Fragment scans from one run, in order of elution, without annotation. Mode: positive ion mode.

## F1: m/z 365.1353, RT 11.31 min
{"peaks": [[90.977,1.00],[91.981,0.03],[158.964,0.55],[226.952,0.23],[243.097,0.05],[365.136,0.66]]}

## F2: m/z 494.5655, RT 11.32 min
{"peaks": [[90.977,0.15],[158.963,0.26],[226.951,0.18],[242.279,0.02],[494.565,1.00]]}

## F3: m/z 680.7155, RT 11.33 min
{"peaks": [[90.976,0.06],[129.988,0.05],[158.962,0.11],[197.972,0.03],[226.950,0.18],[243.941,0.05],[265.960,0.04],[270.979,0.04],[337.104,0.43],[338.100,0.09],[365.135,1.00],[366.138,0.15],[666.199,0.04],[677.483,0.04],[680.715,0.85]]}

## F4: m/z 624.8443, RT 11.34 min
{"peaks": [[90.978,0.03],[158.964,0.04],[216.923,0.07],[218.921,0.03],[226.952,0.11],[265.961,0.02],[351.959,0.01],[393.968,0.02],[415.973,0.01],[455.985,0.01],[457.979,0.01],[475.991,0.02],[477.986,0.04],[540.005,0.11],[558.015,0.03],[621.876,0.01],[621.913,0.01],[622.028,1.00],[623.031,0.16]]}

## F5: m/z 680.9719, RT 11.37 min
{"peaks": [[90.979,0.04],[158.964,0.06],[226.954,0.12],[243.104,0.03],[243.938,0.04],[270.979,0.10],[337.105,0.55],[338.106,0.07],[365.136,0.86],[366.138,0.19],[651.937,0.04],[666.206,0.04],[678.457,0.03],[679.462,0.05],[680.968,1.00]]}

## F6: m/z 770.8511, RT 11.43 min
{"peaks": [[90.977,0.06],[129.990,0.02],[158.963,0.13],[226.897,0.01],[226.951,1.00],[227.951,0.02],[228.955,0.02],[265.961,0.04],[294.938,0.08],[362.926,0.23],[363.923,0.02],[430.912,0.16],[498.893,0.01],[753.009,0.02],[753.264,0.02],[756.519,0.02],[756.713,0.02],[756.904,0.02],[767.537,0.02],[767.928,0.03],[768.023,0.02],[768.113,0.05],[768.315,0.05],[768.517,0.04],[768.710,0.02],[768.878,0.01],[768.923,0.02]]}

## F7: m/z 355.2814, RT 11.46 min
{"peaks": [[80.951,0.06],[90.977,0.13],[158.963,0.07],[218.920,0.05],[353.268,0.06],[355.281,1.00]]}

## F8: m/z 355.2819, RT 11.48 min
{"peaks": [[80.948,0.11],[90.978,0.12],[355.281,1.00]]}

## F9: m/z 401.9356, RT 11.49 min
{"peaks": [[90.976,0.08],[129.987,0.42],[197.978,0.08],[337.102,0.10],[399.211,0.05],[399.306,1.00],[400.312,0.28]]}

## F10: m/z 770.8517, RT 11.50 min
{"peaks": [[90.976,0.04],[158.964,0.22],[226.904,0.02],[226.951,1.00],[227.954,0.04],[228.955,0.02],[265.964,0.04],[266.968,0.01],[294.938,0.06],[362.925,0.19],[364.929,0.02],[430.913,0.12],[431.912,0.02],[498.899,0.02],[753.272,0.02],[753.523,0.02],[756.308,0.03],[756.515,0.02],[756.710,0.04],[756.917,0.03],[759.325,0.01],[759.711,0.01],[767.782,0.02],[767.908,0.02],[768.121,0.06],[768.318,0.06],[768.525,0.05],[768.731,0.02]]}

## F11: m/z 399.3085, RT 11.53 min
{"peaks": [[85.999,0.03],[90.978,0.14],[129.987,0.29],[135.001,0.04],[158.960,0.03],[197.973,0.06],[265.962,0.05],[399.309,1.00]]}

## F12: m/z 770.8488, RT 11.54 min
{"peaks": [[90.977,0.05],[129.987,0.03],[158.965,0.17],[197.972,0.01],[226.951,1.00],[227.955,0.03],[265.962,0.07],[294.936,0.06],[362.925,0.26],[363.933,0.02],[430.912,0.15],[431.920,0.02],[498.905,0.02],[753.019,0.02],[753.260,0.03],[753.513,0.02],[756.512,0.03],[756.715,0.02],[759.314,0.02],[759.500,0.02],[767.527,0.02],[767.782,0.01],[767.914,0.03],[768.035,0.01],[768.120,0.06],[768.321,0.08],[768.515,0.07],[768.721,0.02]]}

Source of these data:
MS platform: impact
Method: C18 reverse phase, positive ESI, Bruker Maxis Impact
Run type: blank
Data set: SEED Grants - - Fecal
